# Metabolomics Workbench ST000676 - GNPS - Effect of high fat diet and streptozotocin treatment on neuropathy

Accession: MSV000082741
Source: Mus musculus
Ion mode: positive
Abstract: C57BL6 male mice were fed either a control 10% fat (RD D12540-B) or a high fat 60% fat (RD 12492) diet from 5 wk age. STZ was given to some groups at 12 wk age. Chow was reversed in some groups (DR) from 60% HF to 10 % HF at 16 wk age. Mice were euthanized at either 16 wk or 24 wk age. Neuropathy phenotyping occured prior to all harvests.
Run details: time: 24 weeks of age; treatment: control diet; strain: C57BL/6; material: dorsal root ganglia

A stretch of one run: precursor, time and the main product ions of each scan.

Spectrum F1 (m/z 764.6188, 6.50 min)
mz:184.0726 int:19
mz:579.5312 int:63
mz:601.5224 int:5
mz:623.5015 int:77
mz:706.5300 int:5
mz:721.4785 int:6
mz:764.6116 int:100

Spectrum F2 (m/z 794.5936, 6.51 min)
mz:184.0722 int:11
mz:185.0761 int:3
mz:605.5461 int:3
mz:607.5570 int:2
mz:608.5616 int:1
mz:609.5616 int:5
mz:652.5389 int:2
mz:653.5419 int:11
mz:736.5779 int:9
mz:794.5922 int:100

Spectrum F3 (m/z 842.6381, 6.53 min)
mz:184.0727 int:11
mz:657.5771 int:50
mz:701.5447 int:4
mz:784.5840 int:100

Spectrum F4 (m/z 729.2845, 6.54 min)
mz:184.0721 int:48
mz:264.2693 int:36
mz:265.2707 int:52
mz:390.2823 int:30
mz:547.5295 int:27
mz:548.5319 int:92
mz:549.4971 int:25
mz:549.5459 int:100
mz:566.5531 int:30
mz:567.5511 int:72

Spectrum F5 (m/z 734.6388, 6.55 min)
mz:86.0981 int:4
mz:125.0003 int:11
mz:184.0733 int:100
mz:184.9631 int:6
mz:185.0744 int:4
mz:478.3309 int:5
mz:496.3385 int:8
mz:732.2263 int:13

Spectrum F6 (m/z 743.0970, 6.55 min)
mz:184.0726 int:16
mz:601.5178 int:95
mz:602.5212 int:100
mz:734.5668 int:28

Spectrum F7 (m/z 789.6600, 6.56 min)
mz:184.0733 int:13
mz:603.5369 int:11
mz:604.5353 int:100
mz:605.5533 int:23
mz:731.6053 int:48

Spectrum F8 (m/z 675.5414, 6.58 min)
mz:285.2427 int:92
mz:286.2443 int:81
mz:311.2577 int:81
mz:312.2614 int:74
mz:364.2596 int:45
mz:365.2639 int:37
mz:390.2772 int:50
mz:391.2796 int:61
mz:534.4956 int:100
mz:657.5020 int:13

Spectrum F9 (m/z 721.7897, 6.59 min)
mz:184.0725 int:43
mz:185.0747 int:14
mz:186.0774 int:13
mz:285.2386 int:6
mz:313.2740 int:7
mz:314.2756 int:8
mz:340.3936 int:100
mz:524.4749 int:21
mz:606.5447 int:16
mz:721.7874 int:20

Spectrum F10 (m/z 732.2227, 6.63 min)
mz:184.0736 int:100
mz:185.0760 int:9
mz:590.5253 int:5
mz:591.5288 int:11

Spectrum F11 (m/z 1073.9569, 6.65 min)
mz:184.0734 int:4
mz:734.5720 int:100
mz:760.5920 int:13

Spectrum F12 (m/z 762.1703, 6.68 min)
mz:125.0001 int:8
mz:184.0730 int:100
mz:185.0756 int:34
mz:186.0777 int:8

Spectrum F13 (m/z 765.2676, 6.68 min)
mz:184.0734 int:100
mz:185.0753 int:54
mz:186.0771 int:69
mz:187.0813 int:22
mz:188.0839 int:7
mz:580.5347 int:19
mz:623.5160 int:6
mz:624.5129 int:26
mz:761.5714 int:7
mz:762.6185 int:6

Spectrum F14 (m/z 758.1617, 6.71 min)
mz:184.0732 int:100
mz:185.0765 int:5
mz:755.6078 int:6

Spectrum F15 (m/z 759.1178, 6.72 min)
mz:184.0731 int:100
mz:185.0753 int:14
mz:605.5482 int:7

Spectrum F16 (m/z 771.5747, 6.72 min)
mz:184.0722 int:13
mz:262.2535 int:9
mz:263.2544 int:6
mz:572.5415 int:5
mz:573.5435 int:26
mz:590.5481 int:6
mz:591.5530 int:33
mz:723.4894 int:5
mz:753.6074 int:100
mz:760.5856 int:34

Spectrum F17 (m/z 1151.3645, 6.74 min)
mz:184.0746 int:9
mz:723.4861 int:8
mz:760.5831 int:78
mz:761.5970 int:7
mz:782.5674 int:100
mz:783.5720 int:10
mz:1151.3655 int:65

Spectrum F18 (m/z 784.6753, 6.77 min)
mz:184.0726 int:100
mz:185.0750 int:6
mz:264.2682 int:13
mz:586.5936 int:7
mz:601.5063 int:13
mz:604.6010 int:23
mz:725.4974 int:20
mz:760.5822 int:7
mz:766.6482 int:65
mz:782.5597 int:10

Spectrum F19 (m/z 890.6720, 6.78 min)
mz:264.2679 int:12
mz:612.6069 int:11
mz:630.6176 int:25
mz:648.6241 int:5
mz:792.6700 int:100
mz:810.6813 int:27

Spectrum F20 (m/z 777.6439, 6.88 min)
mz:184.0732 int:100
mz:361.2762 int:20
mz:362.2794 int:24
mz:387.2888 int:72
mz:388.2920 int:91
mz:390.2799 int:41
mz:391.2808 int:28
mz:417.2973 int:18
mz:592.5726 int:28
mz:636.5387 int:85

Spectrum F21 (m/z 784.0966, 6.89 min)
mz:184.0730 int:100
mz:185.0772 int:5
mz:578.5240 int:6
mz:600.5028 int:9
mz:601.4995 int:6
mz:723.5126 int:7
mz:724.4861 int:10
mz:725.5063 int:6

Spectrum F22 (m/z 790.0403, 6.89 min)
mz:184.0723 int:20
mz:185.0757 int:8
mz:186.0774 int:5
mz:605.5495 int:100

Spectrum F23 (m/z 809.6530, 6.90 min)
mz:184.0728 int:30
mz:626.5194 int:2
mz:750.5109 int:3
mz:791.6473 int:1
mz:809.6483 int:100

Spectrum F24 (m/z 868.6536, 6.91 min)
mz:184.0719 int:10
mz:683.5947 int:32
mz:810.6011 int:100

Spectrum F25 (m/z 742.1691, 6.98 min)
mz:264.2678 int:23
mz:278.2835 int:16
mz:537.5307 int:16
mz:550.5610 int:16
mz:562.5562 int:52
mz:601.5148 int:63
mz:627.5287 int:56
mz:683.4950 int:75
mz:724.6071 int:100
mz:725.5251 int:25

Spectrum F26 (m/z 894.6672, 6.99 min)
mz:184.0728 int:9
mz:652.6558 int:5
mz:709.6128 int:35
mz:836.6184 int:100

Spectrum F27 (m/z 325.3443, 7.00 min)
mz:69.0741 int:13
mz:83.0862 int:27
mz:88.1110 int:12
mz:97.0990 int:12
mz:111.1120 int:20
mz:155.0454 int:4
mz:224.1107 int:19
mz:280.1669 int:5
mz:325.3401 int:100

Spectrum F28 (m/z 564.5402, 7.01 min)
mz:250.2549 int:4
mz:262.2530 int:58
mz:280.2657 int:7
mz:528.5125 int:7
mz:546.5225 int:100
mz:564.5338 int:27

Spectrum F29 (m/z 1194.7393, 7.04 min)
mz:289.1496 int:6
mz:1120.3650 int:18
mz:1120.6929 int:33
mz:1139.7015 int:6
mz:1173.2629 int:8
mz:1177.7075 int:7
mz:1178.0425 int:6
mz:1183.3876 int:51
mz:1183.7164 int:100
mz:1189.3889 int:9

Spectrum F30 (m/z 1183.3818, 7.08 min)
mz:937.1071 int:13
mz:993.6530 int:10
mz:1050.1945 int:10
mz:1087.6764 int:13
mz:1120.3502 int:27
mz:1120.6912 int:51
mz:1173.2604 int:18
mz:1177.7128 int:9
mz:1178.0403 int:13
mz:1183.3866 int:100

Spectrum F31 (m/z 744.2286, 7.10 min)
mz:184.0731 int:24
mz:603.5350 int:100

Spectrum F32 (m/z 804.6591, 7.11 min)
mz:184.0729 int:12
mz:746.6047 int:100
mz:804.6550 int:27

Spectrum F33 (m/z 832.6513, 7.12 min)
mz:184.0730 int:15
mz:774.5955 int:100
mz:832.6433 int:68

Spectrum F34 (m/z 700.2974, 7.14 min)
mz:264.2751 int:20
mz:309.2564 int:21
mz:313.2735 int:16
mz:339.2738 int:17
mz:339.2916 int:33
mz:362.2459 int:23
mz:364.2635 int:29
mz:390.2834 int:42
mz:559.5114 int:100
mz:559.5270 int:21

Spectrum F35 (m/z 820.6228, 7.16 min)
mz:184.0734 int:18
mz:679.5652 int:5
mz:762.5992 int:100
mz:820.6279 int:66

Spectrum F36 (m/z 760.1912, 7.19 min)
mz:184.0740 int:100
mz:185.0770 int:8

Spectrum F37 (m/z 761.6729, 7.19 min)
mz:184.0740 int:100
mz:185.0768 int:25
mz:186.0784 int:8

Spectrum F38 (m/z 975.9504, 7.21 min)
mz:264.2596 int:4
mz:424.4119 int:100
mz:424.4269 int:42
mz:534.5449 int:44
mz:587.5343 int:13
mz:587.5582 int:46
mz:633.6009 int:27
mz:729.5687 int:15
mz:838.6410 int:31
mz:975.9620 int:34

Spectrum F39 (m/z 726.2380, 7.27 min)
mz:335.2502 int:13
mz:337.2711 int:27
mz:339.2881 int:100
mz:363.2908 int:15
mz:388.2550 int:29
mz:388.2775 int:14
mz:390.2760 int:21
mz:584.5314 int:13
mz:585.5258 int:49
mz:683.4993 int:12

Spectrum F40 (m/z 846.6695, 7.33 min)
mz:184.0733 int:11
mz:788.6157 int:100
mz:846.6643 int:24

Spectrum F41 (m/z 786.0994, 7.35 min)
mz:184.0730 int:100
mz:767.6453 int:9

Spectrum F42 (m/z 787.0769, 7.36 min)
mz:184.0729 int:100
mz:185.0758 int:5
mz:396.4557 int:5
mz:787.0684 int:5

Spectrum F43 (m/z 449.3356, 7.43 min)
mz:59.0638 int:43
mz:419.3047 int:4
mz:449.3373 int:100

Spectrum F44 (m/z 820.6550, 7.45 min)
mz:184.0724 int:14
mz:635.5849 int:14
mz:679.5611 int:66
mz:762.5994 int:100

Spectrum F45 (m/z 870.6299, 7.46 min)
mz:685.6112 int:100
mz:812.6699 int:8
mz:870.6249 int:90

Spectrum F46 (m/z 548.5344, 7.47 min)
mz:252.2691 int:8
mz:264.2684 int:47
mz:282.2805 int:7
mz:518.5195 int:3
mz:530.5330 int:12
mz:530.5714 int:2
mz:546.7836 int:3
mz:548.5399 int:100

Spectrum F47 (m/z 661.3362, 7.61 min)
mz:203.1791 int:9
mz:270.2299 int:9
mz:287.2378 int:17
mz:288.2399 int:13
mz:339.2894 int:92
mz:340.2921 int:100
mz:361.2756 int:18
mz:362.2786 int:24
mz:626.5228 int:41
mz:644.5339 int:74

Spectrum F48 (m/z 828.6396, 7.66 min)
mz:184.0742 int:10
mz:264.2683 int:6
mz:265.2722 int:4
mz:629.6081 int:5
mz:630.6088 int:19
mz:648.6255 int:64
mz:666.6393 int:100
mz:768.5136 int:38
mz:810.6729 int:68

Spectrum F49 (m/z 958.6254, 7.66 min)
mz:607.3900 int:11
mz:663.4522 int:100
mz:680.4785 int:20

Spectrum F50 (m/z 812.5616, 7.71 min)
mz:184.0728 int:75
mz:614.5905 int:30
mz:630.6121 int:12
mz:631.6206 int:17
mz:632.6135 int:82
mz:649.6313 int:21
mz:650.6363 int:73
mz:752.5424 int:10
mz:794.6523 int:100
mz:795.6730 int:10

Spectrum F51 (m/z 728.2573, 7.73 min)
mz:292.2997 int:4
mz:339.2889 int:100
mz:390.2775 int:53
mz:462.2885 int:4
mz:587.5385 int:27

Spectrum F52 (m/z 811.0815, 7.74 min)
mz:184.0730 int:15
mz:264.2673 int:24
mz:265.2716 int:23
mz:627.5822 int:20
mz:629.6046 int:11
mz:630.6129 int:100
mz:631.6208 int:22
mz:648.6271 int:81
mz:649.6285 int:14
mz:751.5752 int:25

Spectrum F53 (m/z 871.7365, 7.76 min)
mz:184.0728 int:16
mz:813.6846 int:100
mz:871.7352 int:14

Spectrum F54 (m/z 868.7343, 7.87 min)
mz:59.0632 int:3
mz:264.2673 int:4
mz:612.6010 int:4
mz:630.6163 int:16
mz:648.6272 int:2
mz:792.6702 int:36
mz:810.6818 int:10
mz:868.7328 int:100

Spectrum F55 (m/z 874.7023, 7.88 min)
mz:184.0730 int:6
mz:689.6431 int:100
mz:816.6480 int:68

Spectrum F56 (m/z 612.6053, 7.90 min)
mz:264.2687 int:11
mz:313.2742 int:57
mz:339.2899 int:62
mz:577.5200 int:100
mz:595.5316 int:10

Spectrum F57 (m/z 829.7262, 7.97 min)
mz:184.0730 int:25
mz:185.0766 int:6
mz:648.6287 int:11
mz:649.6320 int:63
mz:650.6451 int:6
mz:666.6376 int:17
mz:667.6430 int:100
mz:794.6764 int:5
mz:811.6884 int:7
mz:812.6923 int:11

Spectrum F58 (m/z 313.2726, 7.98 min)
mz:57.0334 int:2
mz:65.0418 int:3
mz:91.0556 int:33
mz:149.0248 int:33
mz:205.0901 int:8
mz:239.0598 int:1
mz:257.2497 int:5
mz:313.2766 int:100

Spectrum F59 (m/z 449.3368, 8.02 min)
mz:59.0635 int:49
mz:391.3077 int:3
mz:449.3393 int:100

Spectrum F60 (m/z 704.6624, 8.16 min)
mz:59.0647 int:9
mz:184.0720 int:10
mz:265.2518 int:2
mz:313.2666 int:3
mz:313.2766 int:2
mz:313.2984 int:1
mz:339.2854 int:1
mz:392.2915 int:2
mz:628.5977 int:3
mz:704.6630 int:100
